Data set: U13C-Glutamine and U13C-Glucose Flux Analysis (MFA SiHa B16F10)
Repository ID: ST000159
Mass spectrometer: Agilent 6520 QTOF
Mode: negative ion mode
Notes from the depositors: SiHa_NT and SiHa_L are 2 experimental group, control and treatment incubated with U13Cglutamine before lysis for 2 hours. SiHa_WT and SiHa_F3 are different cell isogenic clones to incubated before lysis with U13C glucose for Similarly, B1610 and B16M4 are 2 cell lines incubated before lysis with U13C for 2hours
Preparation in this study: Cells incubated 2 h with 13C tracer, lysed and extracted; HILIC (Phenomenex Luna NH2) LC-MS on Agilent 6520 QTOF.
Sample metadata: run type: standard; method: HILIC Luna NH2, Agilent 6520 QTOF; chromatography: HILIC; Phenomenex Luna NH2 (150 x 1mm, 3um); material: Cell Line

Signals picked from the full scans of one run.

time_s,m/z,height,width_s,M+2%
196,527.325,1.0e3,18,-
197,425.257,1.8e3,19,-
197,332.269,1.3e3,9,-
197,464.268,9.8e2,20,-
197,513.308,9.8e2,21,-
198,397.226,1.5e3,16,-
198,263.106,1.2e3,30,-
199,353.205,2.3e3,15,-
201,409.238,1.4e3,28,-
201,220.066,1.3e3,21,-
201,411.239,1.3e3,21,-
201,441.254,9.8e2,21,-
202,345.089,1.9e3,8,-
202,318.149,1.5e3,29,-
203,327.027,1.1e3,9,-
204,363.219,1.4e3,6,-
204,194.057,1.2e3,62,-
204,194.936,1.1e3,13,-
205,286.103,2.2e3,272,-
205,327.185,1.1e3,16,-
206,276.094,9.9e2,8,-
207,353.139,1.6e3,46,-
207,335.185,1.3e3,7,-
208,465.166,1.6e3,12,-
208,335.181,1.2e3,6,-
208,365.114,1.1e3,15,-
208,499.153,1.1e3,12,-
209,284.272,1.2e3,9,-
210,310.903,2.4e3,150,-
210,367.243,1.5e3,35,-
210,246.047,1.0e3,14,-
211,377.274,1.1e3,7,-
212,248.044,1.4e3,11,-
213,261.058,2.3e3,64,-
214,171.139,1.0e3,77,-
215,307.164,1.2e3,15,-
217,313.035,1.5e3,15,-
217,293.892,1.3e3,48,-
218,287.102,1.1e3,11,-
219,349.077,1.6e3,31,-
